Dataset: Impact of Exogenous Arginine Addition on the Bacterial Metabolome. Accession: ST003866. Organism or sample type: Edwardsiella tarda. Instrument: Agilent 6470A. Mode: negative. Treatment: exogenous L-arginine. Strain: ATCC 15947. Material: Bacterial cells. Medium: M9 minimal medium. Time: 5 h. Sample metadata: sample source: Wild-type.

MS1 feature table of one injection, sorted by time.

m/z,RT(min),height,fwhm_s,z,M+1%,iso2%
830.157,7.87,3.9e5,4,-,-,-
105.808,7.87,3.5e5,5,-,-,-
688.168,7.87,3.4e5,6,-,-,-
616.165,7.87,3.4e5,4,-,-,-
635.260,7.88,6.8e5,68,-,-,-
534.244,7.89,2.8e6,5,1,23,-
602.232,7.89,7.8e5,4,1,21,-
436.245,7.89,4.1e5,4,-,-,-
112.992,7.95,3.7e5,8,-,-,-
276.160,7.96,1.3e6,4,1,16,-
379.189,7.96,1.0e6,7,1,21,-
113.008,7.96,7.1e5,5,-,-,-
397.138,8.00,3.1e6,7,1,25,-
385.127,8.00,9.5e5,7,1,16,-
453.114,8.00,6.4e5,7,-,-,-
521.102,8.00,4.2e5,7,-,-,-
112.980,8.01,4.3e5,19,-,-,-
435.176,8.02,4.4e5,5,-,-,-
411.215,8.02,3.9e5,7,-,-,-
252.152,8.02,3.3e5,8,-,-,-
410.231,8.03,1.8e6,4,1,20,-
521.213,8.03,1.1e6,5,1,21,-
157.010,8.06,4.8e5,88,-,-,-
565.239,8.10,4.3e5,5,-,-,-
654.287,8.10,4.1e5,5,-,-,-
518.250,8.10,4.0e5,5,-,-,-
436.246,8.11,2.0e6,6,1,25,-
158.977,8.13,2.2e6,139,-,-,-
379.189,8.13,9.9e5,6,1,21,-
401.122,8.13,6.9e5,6,-,-,-
113.008,8.13,5.7e5,7,-,-,-
469.109,8.13,4.3e5,6,-,-,-
365.140,8.13,3.7e5,9,-,-,-
556.289,8.14,6.5e5,5,-,-,-
130.915,8.14,3.7e5,64,-,-,-
362.940,8.16,7.0e5,89,-,-,-
423.215,8.16,3.4e5,5,-,-,-
529.179,8.17,8.9e5,5,1,25,-
415.128,8.17,8.1e5,9,1,25,-
597.167,8.17,4.7e5,5,-,-,-
112.989,8.18,7.9e5,11,-,-,-
271.227,8.21,5.4e5,5,-,-,-
747.412,8.22,4.6e5,4,-,-,-
265.131,8.23,6.0e5,11,-,-,-
764.185,8.24,1.5e6,6,-,-,-
426.875,8.24,1.4e6,5,-,-,-
421.643,8.24,1.4e6,5,-,-,-
550.192,8.24,8.9e5,6,-,-,-
1007.459,8.25,1.1e6,4,1,39,-
618.179,8.25,6.3e5,6,-,-,-
347.171,8.25,5.9e5,5,-,-,-
1075.446,8.25,5.3e5,3,1,46,-
492.437,8.25,4.8e5,3,-,-,-
758.168,8.25,4.1e5,6,-,-,-
900.161,8.25,3.8e5,6,-,-,-
482.251,8.26,2.2e6,5,1,25,-
939.472,8.26,2.2e6,3,1,41,17
554.204,8.26,1.8e6,5,1,20,-
106.312,8.26,1.8e6,5,-,-,-
214.048,8.26,1.8e6,5,-,-,-
311.201,8.26,1.7e6,5,1,22,-
622.191,8.26,1.4e6,6,1,25,-
578.179,8.26,1.1e6,5,1,34,-
832.172,8.26,9.0e5,6,1,40,-
123.058,8.26,8.2e5,5,-,-,-
196.037,8.26,8.1e5,5,-,-,-
509.222,8.26,7.8e5,5,-,-,-
690.179,8.26,7.1e5,5,-,-,-
115.922,8.26,5.9e5,6,-,-,-
1274.757,8.26,5.1e5,3,1,63,-
106.315,8.26,4.7e5,5,-,-,-
564.165,8.26,4.5e5,5,-,-,-
111.019,8.26,4.4e5,134,-,-,-
1296.739,8.26,4.3e5,3,-,-,-
522.177,8.26,3.9e5,3,-,-,-
508.198,8.26,3.8e5,5,-,-,-
558.212,8.26,3.4e5,3,-,-,-
123.061,8.26,3.4e5,5,-,-,-
115.898,8.26,3.4e5,3,-,-,-
115.944,8.27,3.5e5,11,-,-,-
686.168,8.27,3.4e5,5,-,-,-
243.196,8.28,2.3e6,5,1,14,-
448.245,8.28,5.0e5,9,-,-,-
765.188,8.28,4.6e5,6,-,-,-
606.215,8.28,3.6e5,6,-,-,-
438.262,8.29,1.6e6,4,1,24,-
311.184,8.29,8.4e5,4,-,-,-
504.234,8.30,4.6e5,8,-,-,-
512.790,8.30,4.2e5,33,2,63,-
654.287,8.32,5.1e5,5,1,37,-
115.924,8.32,4.7e5,16,-,-,-
543.320,8.33,6.4e5,4,1,33,-
505.218,8.33,6.0e5,6,-,-,-
113.008,8.34,4.5e5,14,-,-,-
680.303,8.34,3.7e5,5,-,-,-
597.167,8.34,3.4e5,7,-,-,-
461.192,8.35,2.8e6,7,1,21,-
112.962,8.35,7.1e5,11,-,-,-
529.179,8.35,5.9e5,6,1,26,-
112.980,8.35,3.8e5,8,-,-,-
